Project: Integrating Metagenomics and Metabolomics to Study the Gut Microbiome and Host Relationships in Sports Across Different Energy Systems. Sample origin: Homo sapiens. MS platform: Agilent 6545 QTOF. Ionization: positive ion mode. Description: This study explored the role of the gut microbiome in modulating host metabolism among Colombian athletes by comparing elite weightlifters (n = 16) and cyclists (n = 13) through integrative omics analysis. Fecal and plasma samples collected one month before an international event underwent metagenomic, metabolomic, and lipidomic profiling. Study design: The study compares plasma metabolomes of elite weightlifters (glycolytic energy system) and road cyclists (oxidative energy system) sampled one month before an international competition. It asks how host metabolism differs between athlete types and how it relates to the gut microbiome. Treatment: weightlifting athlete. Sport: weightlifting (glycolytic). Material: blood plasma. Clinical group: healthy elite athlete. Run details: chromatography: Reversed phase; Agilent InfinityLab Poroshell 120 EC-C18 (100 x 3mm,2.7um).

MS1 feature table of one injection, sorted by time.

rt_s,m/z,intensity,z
1147,128.962,1.2e3,-
1148,597.642,1.5e3,-
1149,318.792,7.5e3,-
1149,235.870,4.1e3,-
1150,107.950,2.3e3,-
1151,96.961,2.4e3,-
1151,104.948,1.5e3,-
1151,177.884,1.2e3,-
1153,296.807,1.4e3,-
1153,75.954,1.2e3,-
1154,100.932,3.2e3,-
1154,89.959,1.6e3,-
1154,125.927,1.3e3,-
1155,91.949,1.8e3,-
1156,81.947,2.7e3,-
1157,108.914,1.5e3,-
1158,130.966,3.6e3,-
1158,480.716,2.1e3,-
1160,361.794,2.1e3,-
1160,79.007,1.5e3,-
1160,168.925,1.2e3,-
1161,70.950,1.7e3,-
1161,190.886,1.4e3,-
1162,141.958,1.6e3,-
1162,319.794,1.2e3,-
1163,312.802,2.3e3,-
1163,82.939,1.9e3,-
1163,109.944,1.9e3,-
1163,324.801,1.7e3,-
1163,507.724,1.6e3,-
1164,178.872,3.5e3,-
1164,122.964,2.2e3,-
1164,334.836,2.0e3,-
1164,88.982,1.6e3,-
1164,159.874,1.2e3,-
1165,90.966,5.1e3,-
1165,196.883,2.7e3,-
1165,53.939,2.2e3,-
1166,88.952,7.6e3,-
1167,179.880,6.4e3,-
